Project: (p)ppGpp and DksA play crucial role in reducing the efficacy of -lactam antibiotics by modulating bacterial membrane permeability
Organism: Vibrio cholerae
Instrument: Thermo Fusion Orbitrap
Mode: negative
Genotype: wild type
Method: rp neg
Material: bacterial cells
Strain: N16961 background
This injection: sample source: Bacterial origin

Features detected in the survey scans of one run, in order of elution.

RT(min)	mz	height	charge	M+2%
9.77	733.030	2.2e4	-	-
9.77	711.027	2.1e4	-	-
9.77	667.002	2.1e4	-	-
9.77	406.976	2.0e4	-	-
9.77	523.020	2.0e4	-	-
9.77	515.031	2.0e4	-	-
9.77	629.060	1.9e4	-	-
9.77	591.009	1.8e4	-	-
9.77	580.987	1.8e4	-	-
9.77	614.989	1.8e4	-	-
9.77	657.036	1.7e4	-	-
9.77	673.030	1.6e4	-	-
9.77	650.991	1.6e4	-	-
9.77	498.984	1.6e4	-	-
9.77	402.981	1.6e4	-	-
9.77	653.005	1.6e4	-	-
9.77	631.040	1.5e4	-	-
9.77	609.054	1.5e4	-	-
9.77	527.032	1.5e4	-	-
9.77	682.997	1.4e4	-	-
9.77	693.017	1.4e4	-	-
9.77	240.929	1.4e4	-	-
9.77	483.273	1.3e4	-	-
9.77	613.049	1.3e4	-	-
9.77	553.048	1.3e4	-	-
9.80	579.008	3.5e4	-	-
9.80	538.996	3.2e4	-	-
9.80	543.007	3.2e4	-	-
9.80	701.023	3.2e4	-	-
9.80	509.004	3.1e4	-	-
9.80	519.007	3.0e4	-	-
9.80	687.007	2.8e4	-	-
9.80	526.995	2.8e4	-	-
9.80	595.002	2.8e4	-	-
9.80	513.018	2.8e4	-	-
9.80	603.008	2.7e4	-	-
9.80	533.022	2.7e4	-	-
9.80	543.026	2.7e4	-	-
9.80	558.983	2.6e4	-	-
9.80	422.988	2.6e4	-	-
9.80	571.019	2.6e4	-	-
9.80	541.011	2.6e4	-	-
9.80	635.014	2.6e4	-	-
9.80	535.021	2.5e4	-	-
9.80	557.023	2.3e4	-	-
9.80	681.017	2.3e4	-	-
9.80	544.986	2.3e4	-	-
9.80	599.033	2.2e4	-	-
9.80	695.033	2.2e4	-	-
9.80	588.992	2.0e4	-	-
9.80	556.987	1.9e4	-	-
9.80	661.011	1.9e4	-	-
9.80	649.030	1.7e4	-	-
9.80	659.051	1.7e4	-	-
9.80	623.014	1.7e4	-	-
9.80	524.980	1.6e4	-	-
9.80	611.070	1.5e4	-	-
9.80	607.039	1.5e4	-	-
9.80	468.973	1.4e4	-	-
9.80	727.039	1.4e4	-	-
9.80	641.060	1.4e4	-	-
9.83	551.013	3.5e4	-	-
9.83	466.994	3.4e4	-	-
9.83	475.000	3.4e4	-	-
9.83	531.007	3.4e4	-	-
9.83	596.998	3.3e4	-	-
9.83	489.016	3.0e4	-	-
9.83	528.992	2.7e4	-	-
9.83	585.018	2.7e4	-	-
9.83	495.007	2.7e4	-	-
9.83	715.039	2.4e4	-	-
9.83	629.005	2.4e4	-	-
9.83	560.998	2.4e4	-	-
9.83	617.024	2.4e4	-	-
9.83	516.993	2.2e4	-	-
9.83	583.019	2.2e4	-	-
9.83	719.014	2.0e4	-	-
9.83	620.999	1.9e4	-	-
9.83	576.992	1.8e4	-	-
9.83	751.020	1.8e4	-	-
9.83	553.029	1.8e4	-	-
9.83	582.983	1.8e4	-	-
9.83	536.981	1.8e4	-	-
9.83	621.036	1.7e4	-	-
9.83	526.977	1.6e4	-	-
9.83	571.039	1.6e4	-	-
9.83	603.045	1.5e4	-	-
9.83	174.002	1.5e4	-	-
9.83	671.033	1.5e4	-	-
9.83	646.995	1.4e4	-	-
9.86	507.007	3.5e4	-	-
9.86	249.153	3.3e4	-	-
9.86	500.980	2.3e4	-	-
9.86	539.014	2.3e4	-	-
9.86	496.985	1.9e4	-	-
9.86	565.028	1.8e4	-	-
9.86	713.023	1.7e4	-	-
9.86	639.026	1.7e4	-	-
9.86	573.017	1.6e4	-	-
9.86	643.002	1.3e4	-	-
